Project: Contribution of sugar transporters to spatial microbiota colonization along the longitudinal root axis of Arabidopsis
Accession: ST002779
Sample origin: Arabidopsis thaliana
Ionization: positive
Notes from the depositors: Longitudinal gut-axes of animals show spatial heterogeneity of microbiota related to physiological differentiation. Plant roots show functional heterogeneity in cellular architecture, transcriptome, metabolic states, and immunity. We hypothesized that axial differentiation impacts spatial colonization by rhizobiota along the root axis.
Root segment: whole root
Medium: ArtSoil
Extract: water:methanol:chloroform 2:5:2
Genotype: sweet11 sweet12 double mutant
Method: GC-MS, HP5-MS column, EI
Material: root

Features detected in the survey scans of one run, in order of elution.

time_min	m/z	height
17.84	161.0	2.9e3
17.84	247.1	8.7e3
17.84	331.1	3.5e3
17.84	203.1	3.0e3
17.91	101.0	5.7e3
17.91	160.1	1.8e4
17.91	129.0	1.6e4
17.91	131.0	1.5e4
17.91	204.1	9.3e3
17.91	331.1	7.5e3
17.91	218.1	7.4e3
17.91	116.0	5.4e3
17.91	130.1	5.2e3
17.91	231.1	4.5e3
17.91	205.0	4.2e3
17.91	186.1	4.1e3
17.91	105.1	4.0e3
17.91	89.0	3.8e3
17.91	193.0	3.5e3
17.91	305.1	3.5e3
17.91	219.1	3.3e3
17.91	225.0	3.1e3
17.91	158.0	2.9e3
17.91	376.1	2.8e3
17.91	274.0	2.6e3
17.91	243.0	2.5e3
17.91	72.0	2.5e3
17.91	285.0	2.5e3
17.92	247.1	2.3e4
17.92	357.1	1.9e4
17.92	133.0	1.2e4
17.92	314.1	1.0e4
17.92	157.0	1.0e4
17.92	471.2	9.3e3
17.92	191.0	9.3e3
17.92	103.0	9.2e3
17.92	161.1	7.8e3
17.92	211.0	5.5e3
17.92	230.1	4.5e3
17.92	283.0	4.3e3
17.92	189.0	4.2e3
17.92	203.1	4.1e3
17.92	332.1	3.0e3
17.92	228.0	2.9e3
17.92	286.1	2.7e3
17.92	341.0	2.6e3
17.92	229.1	2.6e3
17.92	407.2	2.9e3
17.92	143.0	2.9e3
17.99	470.1	3.8e3
18.01	285.2	2.7e3
18.02	417.2	6.8e3
18.02	245.1	5.7e3
18.02	205.1	5.0e3
18.02	489.3	3.3e3
18.02	288.1	2.8e3
18.02	369.1	2.5e3
18.04	315.1	5.9e3
18.05	157.0	2.6e3
18.05	299.0	1.5e4
18.05	387.1	1.3e4
18.05	247.1	4.4e3
18.05	357.1	4.0e3
18.06	314.0	2.5e3
18.11	129.0	7.1e3
18.17	217.1	2.0e4
18.18	204.1	1.5e4
18.18	292.1	6.1e3
18.18	219.1	4.7e3
18.18	305.1	4.4e3
18.18	375.1	3.4e3
18.21	239.1	1.3e4
18.24	295.1	1.6e4
18.24	296.1	5.7e3
18.24	324.9	4.6e3
18.24	297.1	3.4e3
18.24	399.0	3.2e3
18.24	145.1	3.0e3
18.24	370.1	2.9e3
18.24	401.9	2.9e3
18.24	339.0	2.6e3
18.24	341.0	1.7e4
18.24	505.1	9.3e3
18.24	267.0	8.4e3
18.24	433.2	7.9e3
18.24	415.0	7.8e3
18.24	369.1	6.9e3
18.24	401.0	6.2e3
18.24	327.0	5.7e3
18.24	265.0	4.2e3
18.24	284.0	3.4e3
18.24	279.0	3.4e3
18.24	169.0	2.9e3
18.24	206.1	3.6e3
18.24	318.1	2.5e3
18.24	97.0	2.5e3
18.25	191.1	2.0e4
18.25	331.1	1.4e4
18.25	205.1	1.3e4
18.25	103.0	1.1e4
18.25	307.1	8.9e3
18.25	319.1	7.6e3
18.25	262.1	6.2e3
18.25	259.1	6.1e3
18.25	305.1	5.1e3
18.25	218.1	7.8e3
18.25	421.2	6.7e3
18.25	219.1	4.0e3
18.25	189.0	3.6e3
18.26	204.1	1.2e4
18.26	129.0	6.8e3
18.26	387.1	5.0e3
18.27	299.1	8.2e3
18.27	315.1	2.6e3
18.36	145.0	2.7e3
18.37	117.0	6.8e3
18.37	369.3	5.5e3
18.37	132.0	4.2e3
18.37	218.1	5.9e3
18.41	319.1	3.2e3
18.41	331.1	3.2e3
18.41	307.1	3.1e3
18.47	307.1	2.6e3
18.47	205.1	3.5e3
18.52	197.0	5.6e3
18.52	331.1	4.3e3
18.52	270.0	2.9e3
18.52	271.1	2.5e3
18.53	233.0	2.9e3
18.55	243.1	2.7e3
18.55	315.1	2.4e4
18.55	299.1	2.1e4
18.55	191.0	9.1e3
18.55	343.1	3.0e3
18.56	217.1	1.5e4
18.56	387.1	1.2e4
18.56	389.1	6.3e3
18.56	305.1	3.0e3
18.56	246.1	2.6e3
18.56	432.2	2.5e3
18.58	105.0	2.9e3
18.63	295.1	5.5e3
18.63	221.1	1.1e4
18.64	369.1	2.6e3
18.65	204.1	6.9e3
18.77	205.1	5.9e3
18.77	520.3	4.6e3
18.77	361.1	3.4e3
18.77	245.0	3.3e3
18.78	430.2	8.0e3
18.78	360.1	7.7e3
18.78	401.1	2.5e3
18.95	361.2	5.5e3
18.95	204.1	1.0e4
19.00	215.0	2.6e3
19.01	289.1	3.1e3
19.01	115.0	2.6e3
19.01	130.0	5.3e3
19.01	407.1	2.8e3
19.03	143.0	3.0e3
19.04	273.1	1.2e4
19.04	117.0	1.0e4
19.04	231.1	4.6e3
19.04	157.0	4.4e3
19.04	183.0	3.5e3
19.04	363.2	1.1e4
19.04	383.4	6.8e3
19.04	319.1	4.9e3
19.04	245.1	4.0e3
19.04	155.0	3.3e3
19.04	257.0	3.3e3
19.04	232.0	2.7e3
19.06	116.0	2.8e3
19.10	189.0	4.3e3
19.10	156.1	3.8e3
19.10	172.1	2.0e4
19.10	169.0	1.1e4
19.10	129.1	1.0e4
19.10	271.1	9.8e3
19.10	218.1	9.6e3
19.10	200.1	7.0e3
19.10	319.1	4.9e3
19.10	219.1	4.9e3
19.10	84.0	3.9e3
19.10	245.1	3.1e3
19.10	82.0	2.7e3
19.10	305.1	2.6e3
19.11	103.0	1.1e4
19.11	243.1	1.0e4
19.11	191.0	9.4e3
19.11	289.1	5.9e3
19.11	100.0	4.4e3
19.11	331.1	4.2e3
19.11	157.0	3.8e3
19.11	229.1	3.1e3
19.11	155.0	2.6e3
19.13	295.1	2.3e4
19.13	341.0	1.9e4
19.13	267.0	1.1e4
19.13	415.1	1.1e4
